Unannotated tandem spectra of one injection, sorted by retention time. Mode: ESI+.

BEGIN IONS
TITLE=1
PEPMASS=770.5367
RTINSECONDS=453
95.081 339
108.081 999
109.077 572
184.849 302
195.000 308
430.763 295
495.264 452
669.312 396
685.369 308
685.440 609
END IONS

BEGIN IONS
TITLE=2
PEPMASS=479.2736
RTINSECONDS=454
194.969 758
226.150 796
235.255 796
253.063 999
293.955 777
307.111 814
347.162 851
379.209 925
404.227 777
461.681 962
END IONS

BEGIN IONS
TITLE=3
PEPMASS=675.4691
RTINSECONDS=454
266.295 125
327.068 169
371.236 119
383.135 281
439.206 421
495.265 834
551.328 869
607.389 463
663.440 184
675.468 999
END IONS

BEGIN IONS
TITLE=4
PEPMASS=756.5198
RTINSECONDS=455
94.066 465
289.089 158
685.429 999
686.433 647
687.439 179
688.470 236
692.067 143
712.382 277
713.394 155
720.374 143
END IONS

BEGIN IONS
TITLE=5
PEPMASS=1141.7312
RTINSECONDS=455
306.138 209
369.792 226
478.171 209
479.270 999
480.266 367
551.331 235
607.374 282
608.394 243
685.426 359
686.438 559
END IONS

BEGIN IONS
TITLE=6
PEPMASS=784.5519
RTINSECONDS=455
122.097 999
123.094 149
124.088 146
495.263 239
497.268 83
551.337 115
607.389 177
608.402 122
685.423 77
781.516 81
END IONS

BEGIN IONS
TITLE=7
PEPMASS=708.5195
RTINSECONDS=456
383.136 442
439.204 780
440.203 257
495.265 999
496.263 387
551.327 281
552.333 413
607.395 406
608.395 456
663.456 315
END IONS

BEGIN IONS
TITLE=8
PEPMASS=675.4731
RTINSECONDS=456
327.076 335
351.373 174
383.147 466
439.204 889
495.263 999
551.330 865
607.384 353
663.461 183
673.435 174
675.464 521
END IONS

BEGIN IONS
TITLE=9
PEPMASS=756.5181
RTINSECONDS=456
94.068 151
226.956 145
648.445 157
685.434 999
685.518 184
686.429 902
691.917 166
712.383 561
713.382 281
727.003 163
END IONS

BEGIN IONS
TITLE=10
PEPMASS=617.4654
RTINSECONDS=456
118.097 260
124.928 194
252.877 209
276.926 245
468.261 194
480.140 321
491.118 194
519.272 204
520.629 194
617.462 999
END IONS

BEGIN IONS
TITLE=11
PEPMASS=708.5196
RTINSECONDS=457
383.139 727
439.208 487
440.198 338
495.270 999
496.267 362
551.330 443
552.332 193
607.386 457
687.483 149
688.467 171
END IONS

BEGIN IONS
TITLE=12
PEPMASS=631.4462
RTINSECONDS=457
158.958 170
200.144 177
222.989 159
268.003 152
358.199 152
420.290 181
546.412 145
628.660 142
629.078 166
631.438 999
END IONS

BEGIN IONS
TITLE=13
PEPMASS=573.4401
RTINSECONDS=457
133.099 180
269.135 132
274.167 132
321.296 138
416.114 170
419.295 141
426.716 144
430.086 129
571.515 132
573.437 999
END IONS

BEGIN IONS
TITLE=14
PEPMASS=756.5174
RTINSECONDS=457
94.066 377
99.082 259
132.991 232
260.118 237
685.433 999
686.438 819
687.443 539
711.390 285
712.392 307
713.369 237
END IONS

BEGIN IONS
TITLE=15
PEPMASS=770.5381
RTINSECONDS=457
108.081 999
109.081 404
115.118 171
145.051 149
438.306 146
439.790 140
601.381 157
607.380 174
685.446 191
686.430 202
END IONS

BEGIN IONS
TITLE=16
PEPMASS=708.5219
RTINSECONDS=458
383.139 415
439.203 667
495.261 999
496.267 388
551.325 419
552.326 370
607.382 584
608.383 441
665.451 370
705.482 347
END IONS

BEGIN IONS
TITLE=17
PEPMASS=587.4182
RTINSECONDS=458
262.215 80
382.178 86
432.718 105
441.030 84
545.374 84
547.370 86
579.664 99
584.057 82
585.193 99
587.411 999
END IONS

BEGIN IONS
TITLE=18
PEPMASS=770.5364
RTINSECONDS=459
108.009 192
108.081 999
185.160 204
206.132 216
438.784 196
521.254 220
551.310 312
685.424 727
686.439 248
726.421 224
END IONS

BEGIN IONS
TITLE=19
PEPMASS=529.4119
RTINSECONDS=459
123.086 802
151.090 655
219.274 589
231.209 802
350.976 638
362.945 589
376.272 753
440.290 720
445.329 704
527.809 999
END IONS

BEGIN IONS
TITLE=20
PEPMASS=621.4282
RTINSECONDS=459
175.143 439
176.109 483
177.167 450
183.100 439
246.054 450
583.033 483
617.396 494
617.901 549
619.393 999
619.448 835
END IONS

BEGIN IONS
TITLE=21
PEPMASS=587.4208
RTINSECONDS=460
125.097 282
183.091 268
191.158 610
199.103 282
226.938 355
282.076 382
313.872 322
545.360 402
585.385 503
587.412 999
END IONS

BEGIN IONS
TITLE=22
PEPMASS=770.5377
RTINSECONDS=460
108.046 136
108.080 999
109.077 276
281.101 161
441.261 166
579.180 136
589.355 139
598.912 136
685.433 652
686.450 158
END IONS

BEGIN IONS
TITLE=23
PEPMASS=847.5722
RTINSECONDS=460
185.110 443
186.095 296
186.124 340
186.153 194
189.108 198
381.855 220
685.441 999
686.432 285
765.384 245
808.022 300
END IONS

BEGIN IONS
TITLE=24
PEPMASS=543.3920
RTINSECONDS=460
283.847 109
284.266 133
346.801 123
389.249 120
446.947 109
460.270 130
500.231 112
535.344 117
540.389 165
543.385 999
END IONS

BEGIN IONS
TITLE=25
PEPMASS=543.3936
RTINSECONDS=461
174.092 609
295.004 968
308.689 624
371.247 609
440.261 796
457.307 780
497.378 609
498.395 703
540.371 999
541.338 734
END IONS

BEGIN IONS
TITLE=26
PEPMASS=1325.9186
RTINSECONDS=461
439.206 118
495.266 877
496.255 307
551.325 965
552.330 328
607.383 999
608.393 653
663.451 846
664.453 746
665.457 199
END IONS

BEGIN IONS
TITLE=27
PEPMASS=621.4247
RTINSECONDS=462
93.012 215
131.088 220
183.059 241
305.070 185
340.360 190
522.810 220
556.915 224
567.368 211
613.649 207
621.424 999
END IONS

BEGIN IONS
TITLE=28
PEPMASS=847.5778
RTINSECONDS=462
185.109 612
185.971 367
186.122 489
187.099 382
187.125 428
188.104 280
295.215 285
685.434 999
686.440 362
687.444 469
END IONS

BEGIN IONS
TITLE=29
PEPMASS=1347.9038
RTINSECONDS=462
685.433 999
686.437 422
687.437 121
END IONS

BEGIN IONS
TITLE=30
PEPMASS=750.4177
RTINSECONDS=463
315.061 105
685.427 374
686.433 205
693.346 188
694.357 88
695.345 112
709.378 999
710.377 617
711.375 455
712.384 231
END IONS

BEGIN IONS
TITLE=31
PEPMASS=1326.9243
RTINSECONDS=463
439.205 226
495.264 700
496.272 180
551.328 791
552.331 499
607.390 778
608.391 623
663.453 999
664.453 499
665.452 146
END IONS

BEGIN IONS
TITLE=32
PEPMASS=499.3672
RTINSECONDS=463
137.068 842
184.887 901
205.250 822
259.040 842
289.335 881
315.191 999
445.895 842
457.349 803
496.446 940
497.351 979
END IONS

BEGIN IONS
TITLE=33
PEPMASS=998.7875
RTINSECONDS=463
439.205 384
495.267 799
496.266 435
551.323 474
607.391 999
608.386 389
609.390 380
663.444 589
664.460 824
685.427 525
END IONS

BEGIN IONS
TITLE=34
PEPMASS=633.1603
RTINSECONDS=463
91.053 320
151.068 343
222.088 297
225.047 343
225.067 450
269.000 519
308.318 427
356.336 336
629.761 336
631.426 999
END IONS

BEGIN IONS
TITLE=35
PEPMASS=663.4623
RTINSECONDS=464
327.077 254
383.140 679
384.142 134
439.202 714
440.203 202
495.264 999
496.266 290
551.326 397
552.329 196
607.385 86
END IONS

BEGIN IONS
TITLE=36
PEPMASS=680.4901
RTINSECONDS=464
327.075 113
383.141 338
439.202 779
440.205 194
495.264 999
496.269 444
551.326 683
552.326 215
607.391 339
608.389 154
END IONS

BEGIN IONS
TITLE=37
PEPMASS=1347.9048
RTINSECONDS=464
685.432 999
686.436 486
687.437 110
END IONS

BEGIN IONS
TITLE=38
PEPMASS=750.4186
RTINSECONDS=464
521.233 73
685.434 388
693.341 213
694.354 125
695.349 148
696.353 64
709.378 999
710.378 303
711.377 512
712.377 185
END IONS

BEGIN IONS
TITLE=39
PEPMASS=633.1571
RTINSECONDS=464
158.972 555
224.053 555
284.038 728
304.176 506
353.303 530
356.068 542
455.865 506
495.253 506
548.813 604
631.427 999
END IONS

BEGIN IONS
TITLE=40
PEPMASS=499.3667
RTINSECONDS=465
116.970 606
173.058 819
174.125 769
273.172 590
287.152 999
309.206 786
371.204 999
416.417 704
496.370 688
496.827 606
END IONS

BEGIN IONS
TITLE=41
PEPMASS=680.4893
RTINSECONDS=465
383.140 294
439.200 610
440.207 173
495.263 999
496.268 393
551.328 609
552.334 268
607.390 427
608.394 381
663.444 178
END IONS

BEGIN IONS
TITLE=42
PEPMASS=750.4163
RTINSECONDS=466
685.434 235
693.350 214
694.349 117
695.353 107
695.365 160
709.380 999
710.381 598
711.379 703
712.383 254
713.377 93
END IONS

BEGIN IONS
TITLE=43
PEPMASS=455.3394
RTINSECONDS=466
158.963 216
163.084 155
184.895 150
191.068 150
201.151 183
252.237 150
346.257 160
398.219 164
452.426 202
455.334 999
END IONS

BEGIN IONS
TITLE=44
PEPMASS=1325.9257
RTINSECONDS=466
495.265 505
496.274 250
551.328 390
552.329 259
607.386 512
608.393 423
609.397 190
663.451 999
664.455 594
665.461 250
END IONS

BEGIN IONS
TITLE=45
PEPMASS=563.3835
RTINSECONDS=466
183.102 230
229.150 251
238.075 302
282.280 215
310.315 215
451.893 220
520.355 236
560.529 225
561.403 333
563.382 999
END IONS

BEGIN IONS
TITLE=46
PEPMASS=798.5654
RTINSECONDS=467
106.064 131
134.100 196
136.111 999
137.108 588
432.267 154
495.266 285
685.433 152
686.428 139
796.497 178
796.534 160
END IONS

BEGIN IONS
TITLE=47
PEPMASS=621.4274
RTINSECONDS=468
166.087 400
173.103 316
286.934 322
311.296 303
340.366 303
399.141 290
401.255 342
435.289 400
618.409 464
621.423 999
END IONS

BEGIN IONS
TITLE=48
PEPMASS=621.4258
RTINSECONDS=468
112.986 377
189.938 386
243.992 394
249.035 456
265.967 377
268.247 430
269.101 394
551.395 508
617.549 377
619.389 999
END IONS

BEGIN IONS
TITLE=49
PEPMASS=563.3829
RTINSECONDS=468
175.133 189
184.887 315
199.171 197
221.919 197
275.275 181
282.285 201
283.274 181
429.268 189
561.406 224
563.377 999
END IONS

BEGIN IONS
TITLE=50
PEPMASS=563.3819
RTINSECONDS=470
184.887 186
212.136 194
229.792 194
269.000 194
282.266 182
335.130 186
560.415 174
561.386 383
561.513 244
563.378 999
END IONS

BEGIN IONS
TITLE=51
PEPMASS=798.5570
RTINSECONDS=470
133.074 313
136.113 999
137.108 525
284.206 209
431.800 265
441.251 205
495.269 217
685.429 397
795.552 530
796.533 265
END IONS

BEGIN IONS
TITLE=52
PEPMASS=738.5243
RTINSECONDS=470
178.938 427
204.091 470
229.177 452
313.202 418
439.201 615
495.264 751
496.274 487
607.387 452
685.432 999
708.424 461
END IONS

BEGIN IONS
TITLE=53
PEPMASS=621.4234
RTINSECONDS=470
115.077 225
236.921 216
311.297 206
446.707 220
449.307 333
455.194 192
605.330 206
619.287 211
619.728 216
621.415 999
END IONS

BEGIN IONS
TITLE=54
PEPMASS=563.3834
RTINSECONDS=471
110.104 200
152.960 159
208.953 156
281.251 132
319.297 146
369.217 135
507.236 135
519.317 139
561.385 400
563.376 999
END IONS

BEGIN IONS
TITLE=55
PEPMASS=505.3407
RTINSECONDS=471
111.117 826
142.994 865
164.107 884
185.892 769
201.100 788
203.157 826
227.211 999
283.116 999
399.653 826
433.186 999
END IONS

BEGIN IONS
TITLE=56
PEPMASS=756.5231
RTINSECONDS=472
94.067 275
473.151 222
686.424 393
687.448 209
696.338 406
697.335 212
697.369 194
711.393 365
712.382 999
713.377 506
END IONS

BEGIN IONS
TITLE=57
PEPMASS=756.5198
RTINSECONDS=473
94.066 247
221.108 238
612.357 267
685.432 333
696.350 423
697.350 345
711.391 345
712.382 999
712.451 238
713.386 695
END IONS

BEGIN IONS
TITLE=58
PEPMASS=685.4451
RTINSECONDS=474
117.088 999
345.243 689
441.206 677
481.195 620
496.272 735
497.278 620
553.334 620
592.525 723
609.398 896
683.428 677
END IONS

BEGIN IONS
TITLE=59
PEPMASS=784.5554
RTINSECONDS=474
107.074 161
122.097 999
123.095 101
124.087 302
439.203 154
460.313 90
495.243 123
495.278 197
497.281 105
608.386 129
END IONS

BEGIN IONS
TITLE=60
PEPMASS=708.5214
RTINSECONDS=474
439.207 618
440.203 399
495.281 999
551.325 647
552.334 450
607.397 433
661.453 497
663.429 416
705.535 473
706.526 450
END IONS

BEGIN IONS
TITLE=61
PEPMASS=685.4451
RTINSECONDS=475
100.077 842
119.085 770
257.898 742
383.127 999
440.249 842
496.274 799
578.649 799
645.852 756
668.422 770
671.441 770
END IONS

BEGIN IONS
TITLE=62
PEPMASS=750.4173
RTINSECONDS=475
487.183 90
654.322 86
693.347 221
694.350 120
694.357 112
695.350 104
709.375 999
710.381 531
711.380 693
712.381 379
END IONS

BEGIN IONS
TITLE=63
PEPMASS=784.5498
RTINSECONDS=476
122.097 999
123.096 227
124.086 356
129.992 144
186.121 156
406.230 156
439.201 323
551.328 230
607.388 290
608.396 174
END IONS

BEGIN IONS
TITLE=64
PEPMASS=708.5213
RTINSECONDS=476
210.109 437
363.230 382
439.206 983
493.139 398
495.269 976
551.332 944
607.396 562
705.413 398
705.482 999
705.921 406
END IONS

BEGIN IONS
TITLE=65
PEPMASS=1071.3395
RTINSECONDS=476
168.936 488
170.938 638
196.968 345
214.981 273
416.951 311
565.124 316
566.126 699
567.126 999
568.126 584
569.126 486
END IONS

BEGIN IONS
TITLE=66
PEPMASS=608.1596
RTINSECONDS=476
144.957 558
150.941 473
167.931 872
168.939 755
196.967 999
198.967 872
214.979 638
216.973 563
396.936 701
400.936 643
END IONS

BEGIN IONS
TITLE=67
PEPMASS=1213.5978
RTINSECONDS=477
168.937 122
196.969 113
565.124 209
566.128 170
567.128 264
569.123 181
709.378 999
710.380 569
711.383 477
712.385 264
END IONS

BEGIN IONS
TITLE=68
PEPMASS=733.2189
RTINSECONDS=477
117.041 999
129.985 619
158.963 725
184.127 571
231.012 595
238.896 583
271.104 595
439.285 571
514.574 595
730.962 797
END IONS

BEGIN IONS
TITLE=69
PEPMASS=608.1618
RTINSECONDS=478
140.944 384
167.929 612
168.938 626
186.944 420
196.970 999
198.968 544
216.975 451
237.001 412
265.034 366
396.936 352
END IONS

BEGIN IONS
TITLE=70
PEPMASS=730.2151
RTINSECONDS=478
117.039 108
181.083 95
197.241 126
286.850 121
685.434 836
686.440 999
687.138 104
687.446 525
727.461 115
727.501 128
END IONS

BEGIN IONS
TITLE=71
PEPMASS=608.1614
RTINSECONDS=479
136.115 382
167.930 473
168.938 999
169.931 401
177.032 378
180.933 416
186.949 406
187.944 378
198.965 741
606.352 411
END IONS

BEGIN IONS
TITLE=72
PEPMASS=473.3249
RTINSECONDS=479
134.998 126
173.032 257
184.889 129
249.066 999
251.073 129
305.132 875
306.135 347
361.191 618
362.191 191
471.338 260
END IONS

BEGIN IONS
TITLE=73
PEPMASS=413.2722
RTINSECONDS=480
129.990 180
137.012 183
150.132 173
165.065 183
171.011 200
172.106 166
189.012 999
301.139 470
326.190 186
365.238 173
END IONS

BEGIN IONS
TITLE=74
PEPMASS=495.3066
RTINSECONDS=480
218.082 38
251.807 37
258.854 39
363.783 59
376.943 34
435.251 34
482.234 36
492.447 34
493.279 49
495.300 999
END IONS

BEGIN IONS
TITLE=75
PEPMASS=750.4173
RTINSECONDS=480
521.223 52
653.315 50
693.345 233
694.351 100
695.346 103
709.378 999
710.378 597
711.376 577
712.377 173
713.383 63
END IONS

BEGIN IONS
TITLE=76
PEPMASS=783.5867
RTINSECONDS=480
108.079 290
118.967 274
122.096 999
123.087 354
124.086 290
190.045 285
393.297 473
413.267 338
453.281 311
781.525 349
END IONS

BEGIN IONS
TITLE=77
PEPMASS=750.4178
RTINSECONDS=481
631.432 36
653.316 33
693.348 186
694.352 70
695.344 91
709.376 999
710.376 424
711.378 432
712.379 225
713.378 41
END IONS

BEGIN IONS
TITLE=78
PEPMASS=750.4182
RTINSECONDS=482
387.208 56
653.320 71
693.347 245
694.354 146
695.353 124
709.379 999
710.382 610
711.379 544
712.382 280
713.380 73
END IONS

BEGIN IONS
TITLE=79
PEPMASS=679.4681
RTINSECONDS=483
231.164 182
384.146 250
403.758 199
481.282 182
495.253 358
551.329 319
607.412 342
627.417 179
676.455 247
679.458 999
END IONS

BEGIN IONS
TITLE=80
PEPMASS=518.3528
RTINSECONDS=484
235.049 179
236.060 32
291.114 166
347.176 190
348.178 68
403.240 60
479.338 32
481.281 999
482.280 43
499.300 37
END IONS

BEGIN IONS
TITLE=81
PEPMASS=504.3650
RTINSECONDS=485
184.882 999
202.151 571
217.149 594
235.056 713
291.110 809
292.085 630
347.177 749
438.768 606
445.384 583
502.396 820
END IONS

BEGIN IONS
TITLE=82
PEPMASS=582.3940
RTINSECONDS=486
122.096 999
123.093 254
123.851 203
124.086 567
129.059 167
152.955 214
282.099 171
535.279 251
580.714 203
582.400 410
END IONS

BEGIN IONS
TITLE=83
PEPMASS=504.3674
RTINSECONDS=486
131.047 577
261.239 718
265.072 647
296.105 605
317.136 676
317.677 591
322.241 647
351.200 619
382.377 703
502.356 999
END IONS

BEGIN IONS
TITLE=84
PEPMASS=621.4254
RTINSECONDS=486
164.141 738
297.295 724
321.202 753
340.360 912
351.875 854
481.278 970
595.398 782
618.405 753
619.390 970
619.451 999
END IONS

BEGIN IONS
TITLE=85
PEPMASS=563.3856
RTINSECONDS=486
129.988 685
150.919 714
151.972 685
226.946 842
300.678 771
358.127 785
358.247 828
474.837 657
561.281 700
561.380 999
END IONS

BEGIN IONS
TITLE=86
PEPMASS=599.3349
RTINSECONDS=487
106.096 763
107.086 890
167.931 817
185.892 745
340.345 763
348.798 745
475.370 999
556.506 781
597.383 763
597.582 890
END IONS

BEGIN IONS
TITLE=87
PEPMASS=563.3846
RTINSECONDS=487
123.090 473
168.889 494
226.951 505
277.807 580
331.336 494
404.751 515
413.243 655
560.406 494
561.352 698
561.391 999
END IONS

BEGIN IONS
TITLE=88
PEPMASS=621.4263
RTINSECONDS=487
163.109 833
187.916 833
233.189 666
240.965 727
267.182 666
467.295 787
516.507 893
521.063 697
618.435 757
619.391 999
END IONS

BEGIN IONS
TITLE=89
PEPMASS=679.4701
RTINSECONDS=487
158.964 479
184.890 458
186.136 448
200.857 437
271.015 510
328.066 593
383.136 541
384.138 479
676.918 624
677.439 999
END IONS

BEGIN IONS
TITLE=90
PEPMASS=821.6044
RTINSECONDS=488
99.091 883
117.091 766
140.079 883
296.101 899
397.230 849
433.277 832
719.592 849
818.544 999
819.188 899
819.530 799
END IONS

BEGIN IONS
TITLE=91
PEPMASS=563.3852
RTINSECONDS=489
203.963 195
224.889 199
262.096 199
288.213 191
455.938 230
493.347 191
503.822 184
560.401 214
561.398 306
563.377 999
END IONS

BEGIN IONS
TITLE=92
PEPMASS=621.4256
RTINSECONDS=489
197.148 731
241.008 671
280.904 701
300.920 969
404.235 671
614.862 701
617.425 790
618.425 761
619.390 999
619.442 969
END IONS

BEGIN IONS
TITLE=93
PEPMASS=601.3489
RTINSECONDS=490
100.927 103
166.845 103
168.939 101
180.813 101
215.136 137
332.164 105
333.199 103
599.336 188
599.526 128
601.343 999
END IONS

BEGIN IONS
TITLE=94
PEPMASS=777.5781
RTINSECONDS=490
184.025 999
215.150 809
244.204 809
313.206 761
529.724 872
549.343 761
590.072 761
612.458 809
674.908 904
774.922 777
END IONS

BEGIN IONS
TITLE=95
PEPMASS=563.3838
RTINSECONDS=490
90.989 407
91.925 460
225.155 424
241.846 407
243.120 486
383.231 407
501.235 495
558.576 451
560.563 442
561.393 999
END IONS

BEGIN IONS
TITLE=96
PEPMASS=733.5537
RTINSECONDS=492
132.988 833
135.123 999
246.130 816
309.991 833
331.196 866
423.314 916
577.358 933
583.457 816
730.828 833
731.171 849
END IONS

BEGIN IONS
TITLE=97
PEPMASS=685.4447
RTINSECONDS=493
155.180 702
177.111 594
324.288 621
493.453 729
655.069 661
665.667 635
677.400 864
682.759 675
683.117 715
683.433 999
END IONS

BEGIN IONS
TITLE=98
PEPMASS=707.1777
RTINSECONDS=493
132.029 780
133.083 827
225.037 827
265.017 749
557.065 733
643.774 780
662.461 999
688.442 733
703.797 952
705.473 967
END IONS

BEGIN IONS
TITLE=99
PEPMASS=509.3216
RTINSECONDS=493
135.079 346
172.174 368
251.144 338
262.109 346
287.168 360
322.156 421
343.138 443
360.311 360
470.385 383
507.340 999
END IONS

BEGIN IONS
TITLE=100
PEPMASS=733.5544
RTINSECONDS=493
136.115 999
158.967 948
215.182 982
226.966 846
272.078 830
281.044 864
448.227 864
711.468 948
716.792 880
731.155 846
END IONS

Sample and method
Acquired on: maXis
Preparation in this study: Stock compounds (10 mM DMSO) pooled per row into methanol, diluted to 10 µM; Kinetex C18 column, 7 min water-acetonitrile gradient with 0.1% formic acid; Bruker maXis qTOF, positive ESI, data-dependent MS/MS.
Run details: run type: standard; dose: 10 µM; extract: methanol
Dataset: NIH Pharmacologically Active Library
